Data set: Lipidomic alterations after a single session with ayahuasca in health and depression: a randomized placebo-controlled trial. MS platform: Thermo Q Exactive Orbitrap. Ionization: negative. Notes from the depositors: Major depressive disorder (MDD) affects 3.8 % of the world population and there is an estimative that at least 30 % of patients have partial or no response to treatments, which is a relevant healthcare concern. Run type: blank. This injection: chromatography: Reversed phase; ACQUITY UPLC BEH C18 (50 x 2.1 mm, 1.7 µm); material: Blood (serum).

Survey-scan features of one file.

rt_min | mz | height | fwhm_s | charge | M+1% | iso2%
6.24 | 146.960 | 1.0e5 | 5 | - | - | -
6.24 | 407.265 | 7.1e4 | 23 | - | - | -
6.24 | 197.082 | 5.1e4 | 13 | - | - | -
6.25 | 472.917 | 6.3e4 | 9 | - | - | -
6.25 | 619.300 | 5.2e4 | 8 | - | - | -
6.26 | 372.866 | 7.2e4 | 18 | - | - | -
6.26 | 448.997 | 6.3e4 | 7 | - | - | -
6.26 | 185.028 | 5.7e4 | 25 | - | - | -
6.28 | 216.989 | 1.3e5 | 18 | - | - | -
6.28 | 343.176 | 7.0e4 | 15 | - | - | -
6.28 | 412.874 | 5.6e4 | 4 | - | - | -
6.29 | 333.156 | 6.6e4 | 7 | - | - | -
6.29 | 183.033 | 6.5e4 | 26 | - | - | -
6.29 | 347.878 | 6.2e4 | 23 | - | - | -
6.29 | 405.213 | 5.9e4 | 4 | - | - | -
6.29 | 141.026 | 5.6e4 | 12 | - | - | -
6.29 | 167.071 | 5.5e4 | 12 | - | - | -
6.30 | 149.009 | 8.0e4 | 19 | - | - | -
6.30 | 303.145 | 6.1e4 | 21 | - | - | -
6.32 | 224.023 | 8.9e4 | 41 | - | - | -
6.32 | 301.166 | 8.1e4 | 29 | - | - | -
6.32 | 136.017 | 6.0e4 | 18 | - | - | -
6.32 | 445.243 | 5.9e4 | 10 | - | - | -
6.32 | 508.356 | 5.1e4 | 5 | - | - | -
6.34 | 234.929 | 7.8e4 | 63 | - | - | -
6.34 | 396.147 | 5.7e4 | 7 | - | - | -
6.34 | 226.145 | 5.7e4 | 11 | - | - | -
6.35 | 465.273 | 1.3e5 | 4 | - | - | -
6.35 | 146.960 | 1.1e5 | 18 | - | - | -
6.35 | 219.999 | 9.7e4 | 36 | - | - | -
6.35 | 591.280 | 9.0e4 | 8 | - | - | -
6.35 | 572.805 | 8.8e4 | 5 | - | - | -
6.35 | 217.108 | 8.3e4 | 44 | - | - | -
6.35 | 391.316 | 7.9e4 | 36 | - | - | -
6.36 | 183.005 | 8.6e4 | 114 | - | - | -
6.36 | 194.928 | 8.5e4 | 112 | - | - | -
6.36 | 216.985 | 5.2e4 | 6 | - | - | -
6.39 | 140.974 | 8.2e4 | 8 | - | - | -
6.39 | 225.114 | 7.0e4 | 6 | - | - | -
6.39 | 139.023 | 6.8e4 | 16 | - | - | -
6.39 | 376.892 | 6.6e4 | 8 | - | - | -
6.39 | 231.944 | 6.3e4 | 5 | - | - | -
6.39 | 142.910 | 6.3e4 | 13 | - | - | -
6.40 | 141.011 | 2.3e5 | 18 | - | - | -
6.40 | 140.972 | 1.3e5 | 17 | - | - | -
6.40 | 146.972 | 1.2e5 | 24 | - | - | -
6.40 | 157.994 | 7.6e4 | 47 | - | - | -
6.40 | 375.166 | 7.3e4 | 83 | - | - | -
6.40 | 333.155 | 7.2e4 | 9 | - | - | -
6.40 | 290.169 | 5.7e4 | 6 | - | - | -
6.40 | 517.004 | 5.5e4 | 7 | - | - | -
6.41 | 286.951 | 7.0e4 | 24 | - | - | -
6.41 | 249.150 | 6.0e4 | 11 | - | - | -
6.41 | 256.958 | 5.4e4 | 7 | - | - | -
6.42 | 547.311 | 9.3e4 | 44 | - | - | -
6.42 | 378.985 | 9.3e4 | 75 | - | - | -
6.42 | 215.165 | 8.3e4 | 39 | - | - | -
6.42 | 175.098 | 7.7e4 | 29 | - | - | -
6.42 | 356.977 | 7.4e4 | 44 | - | - | -
6.42 | 139.077 | 5.2e4 | 8 | - | - | -
6.44 | 372.866 | 8.3e4 | 41 | - | - | -
6.44 | 508.813 | 6.0e4 | 10 | - | - | -
6.45 | 165.041 | 8.3e4 | 50 | - | - | -
6.45 | 253.144 | 8.0e4 | 21 | - | - | -
6.45 | 403.197 | 6.6e4 | 4 | - | - | -
6.45 | 379.004 | 5.2e4 | 9 | - | - | -
6.46 | 161.046 | 8.3e4 | 117 | - | - | -
6.46 | 172.106 | 7.2e4 | 6 | - | - | -
6.46 | 188.972 | 5.8e4 | 4 | - | - | -
6.46 | 300.263 | 5.5e4 | 5 | - | - | -
6.47 | 141.011 | 2.3e5 | 12 | - | - | -
6.47 | 140.913 | 1.1e5 | 27 | - | - | -
6.47 | 299.150 | 9.7e4 | 18 | - | - | -
6.47 | 424.857 | 8.1e4 | 66 | - | - | -
6.47 | 435.861 | 7.4e4 | 22 | - | - | -
6.47 | 371.171 | 6.3e4 | 6 | - | - | -
6.47 | 412.874 | 6.2e4 | 16 | - | - | -
6.47 | 213.016 | 6.2e4 | 11 | - | - | -
6.47 | 390.295 | 6.0e4 | 32 | - | - | -
6.48 | 221.999 | 8.2e4 | 49 | - | - | -
6.48 | 352.949 | 6.4e4 | 11 | - | - | -
6.48 | 345.156 | 6.1e4 | 14 | - | - | -
6.48 | 347.878 | 5.8e4 | 6 | - | - | -
6.48 | 413.220 | 5.7e4 | 18 | - | - | -
6.48 | 141.026 | 5.6e4 | 6 | - | - | -
6.50 | 211.931 | 6.9e4 | 3 | - | - | -
6.50 | 111.020 | 6.7e4 | 40 | - | - | -
6.50 | 445.244 | 6.4e4 | 4 | - | - | -
6.51 | 125.900 | 1.3e5 | 16 | - | - | -
6.51 | 149.061 | 7.9e4 | 73 | - | - | -
6.51 | 128.035 | 5.8e4 | 8 | - | - | -
6.52 | 216.920 | 9.7e4 | 7 | - | - | -
6.52 | 140.974 | 9.4e4 | 7 | - | - | -
6.52 | 387.203 | 8.6e4 | 24 | - | - | -
6.52 | 206.980 | 7.2e4 | 20 | - | - | -
6.52 | 445.259 | 6.9e4 | 5 | - | - | -
6.52 | 259.119 | 6.9e4 | 13 | - | - | -
6.52 | 550.840 | 6.7e4 | 24 | - | - | -
6.52 | 298.157 | 6.0e4 | 20 | - | - | -
6.53 | 490.873 | 8.7e4 | 57 | - | - | -
6.53 | 123.056 | 6.1e4 | 7 | - | - | -
6.55 | 391.306 | 5.3e4 | 10 | - | - | -
6.56 | 234.976 | 8.2e4 | 38 | - | - | -
6.56 | 568.226 | 6.7e4 | 13 | - | - | -
6.56 | 332.884 | 6.2e4 | 10 | - | - | -
6.56 | 256.958 | 5.3e4 | 15 | - | - | -
6.57 | 213.114 | 8.5e4 | 17 | - | - | -
6.57 | 457.998 | 7.9e4 | 30 | - | - | -
6.57 | 117.019 | 5.5e4 | 7 | - | - | -
6.58 | 352.949 | 7.7e4 | 14 | - | - | -
6.58 | 225.150 | 7.3e4 | 10 | - | - | -
6.58 | 197.082 | 6.6e4 | 19 | - | - | -
6.58 | 261.135 | 6.6e4 | 8 | - | - | -
6.58 | 320.997 | 5.4e4 | 7 | - | - | -
6.60 | 259.155 | 9.0e4 | 40 | - | - | -
6.60 | 389.182 | 7.2e4 | 21 | - | - | -
6.60 | 245.103 | 6.1e4 | 7 | - | - | -
6.60 | 508.813 | 5.7e4 | 31 | - | - | -
6.60 | 361.187 | 5.6e4 | 16 | - | - | -
6.60 | 142.023 | 5.3e4 | 6 | - | - | -
6.60 | 396.877 | 5.2e4 | 5 | - | - | -
6.61 | 217.087 | 1.4e5 | 60 | - | - | -
6.61 | 171.066 | 8.0e4 | 52 | - | - | -
6.61 | 415.234 | 6.3e4 | 19 | - | - | -
6.61 | 139.007 | 5.7e4 | 41 | - | - | -
6.61 | 167.071 | 5.4e4 | 10 | - | - | -
6.62 | 343.176 | 7.4e4 | 10 | - | - | -
6.62 | 572.805 | 7.4e4 | 14 | - | - | -
6.62 | 230.028 | 6.9e4 | 47 | - | - | -
6.63 | 216.989 | 1.3e5 | 97 | - | - | -
6.63 | 367.886 | 6.8e4 | 8 | - | - | -
6.63 | 153.092 | 6.3e4 | 26 | - | - | -
6.66 | 116.080 | 7.7e4 | 67 | - | - | -
6.66 | 508.357 | 5.7e4 | 7 | - | - | -
6.67 | 118.041 | 1.1e5 | 90 | - | - | -
6.67 | 226.145 | 7.6e4 | 24 | - | - | -
6.67 | 316.925 | 7.0e4 | 18 | - | - | -
6.67 | 331.176 | 5.8e4 | 5 | - | - | -
6.68 | 376.892 | 7.0e4 | 11 | - | - | -
6.68 | 274.962 | 6.7e4 | 16 | - | - | -
6.68 | 375.203 | 5.4e4 | 8 | - | - | -
6.68 | 451.876 | 5.1e4 | 5 | - | - | -
6.69 | 318.037 | 9.5e4 | 13 | - | - | -
6.69 | 378.059 | 6.2e4 | 6 | - | - | -
6.71 | 319.034 | 8.5e4 | 11 | - | - | -
6.71 | 183.033 | 5.5e4 | 7 | - | - | -
6.71 | 223.028 | 5.5e4 | 17 | - | - | -
6.72 | 132.868 | 2.9e5 | 265 | - | - | -
6.72 | 216.919 | 1.2e5 | 7 | - | - | -
6.72 | 217.090 | 1.0e5 | 5 | - | - | -
6.72 | 407.282 | 6.9e4 | 11 | - | - | -
6.72 | 225.113 | 6.3e4 | 7 | - | - | -
6.73 | 428.915 | 6.6e4 | 13 | - | - | -
6.74 | 543.230 | 8.1e4 | 11 | - | - | -
6.74 | 479.323 | 6.9e4 | 7 | - | - | -
6.74 | 172.106 | 6.9e4 | 19 | - | - | -
6.74 | 492.247 | 6.6e4 | 30 | - | - | -
6.74 | 172.962 | 5.3e4 | 8 | - | - | -
6.76 | 283.192 | 7.8e4 | 64 | - | - | -
6.76 | 229.108 | 7.0e4 | 33 | - | - | -
6.76 | 149.009 | 6.7e4 | 13 | - | - | -
6.77 | 465.273 | 1.4e5 | 29 | - | - | -
6.77 | 415.234 | 7.9e4 | 7 | - | - | -
6.77 | 418.913 | 7.8e4 | 45 | - | - | -
6.77 | 358.951 | 6.3e4 | 14 | - | - | -
6.77 | 406.936 | 5.7e4 | 7 | - | - | -
6.78 | 146.972 | 1.1e5 | 9 | - | - | -
6.78 | 290.906 | 8.7e4 | 70 | - | - | -
6.78 | 412.874 | 6.0e4 | 24 | - | - | -
6.79 | 237.951 | 9.7e4 | 32 | - | - | -
6.79 | 259.119 | 5.7e4 | 14 | - | - | -
6.80 | 591.280 | 1.5e5 | 4 | - | - | -
6.80 | 141.061 | 1.4e5 | 21 | - | - | -
6.80 | 217.087 | 1.3e5 | 15 | - | - | -
6.80 | 539.346 | 1.2e5 | 10 | - | - | -
6.80 | 843.594 | 8.5e4 | 13 | - | - | -
6.80 | 465.574 | 7.9e4 | 11 | - | - | -
6.80 | 178.124 | 6.8e4 | 30 | - | - | -
6.80 | 407.265 | 6.7e4 | 19 | - | - | -
6.80 | 147.013 | 6.5e4 | 170 | - | - | -
6.80 | 418.326 | 6.0e4 | 15 | - | - | -
6.80 | 230.028 | 5.8e4 | 6 | - | - | -
6.80 | 184.098 | 5.5e4 | 18 | - | - | -
6.82 | 141.011 | 2.6e5 | 43 | - | - | -
6.82 | 206.980 | 6.7e4 | 33 | - | - | -
6.83 | 213.113 | 7.4e4 | 62 | - | - | -
6.83 | 231.087 | 6.7e4 | 7 | - | - | -
6.84 | 117.056 | 8.6e4 | 101 | - | - | -
6.84 | 217.020 | 6.3e4 | 5 | - | - | -
6.84 | 845.611 | 6.3e4 | 4 | - | - | -
6.84 | 470.829 | 6.0e4 | 6 | - | - | -
6.85 | 192.139 | 7.7e4 | 37 | - | - | -
6.85 | 225.150 | 7.6e4 | 10 | - | - | -
6.85 | 113.024 | 6.7e4 | 21 | - | - | -
6.85 | 183.033 | 6.6e4 | 14 | - | - | -
6.85 | 298.247 | 5.9e4 | 14 | - | - | -
6.87 | 176.981 | 8.8e4 | 43 | - | - | -
6.87 | 285.207 | 6.1e4 | 28 | - | - | -
6.87 | 253.145 | 6.0e4 | 13 | - | - | -
6.87 | 305.161 | 5.7e4 | 20 | - | - | -
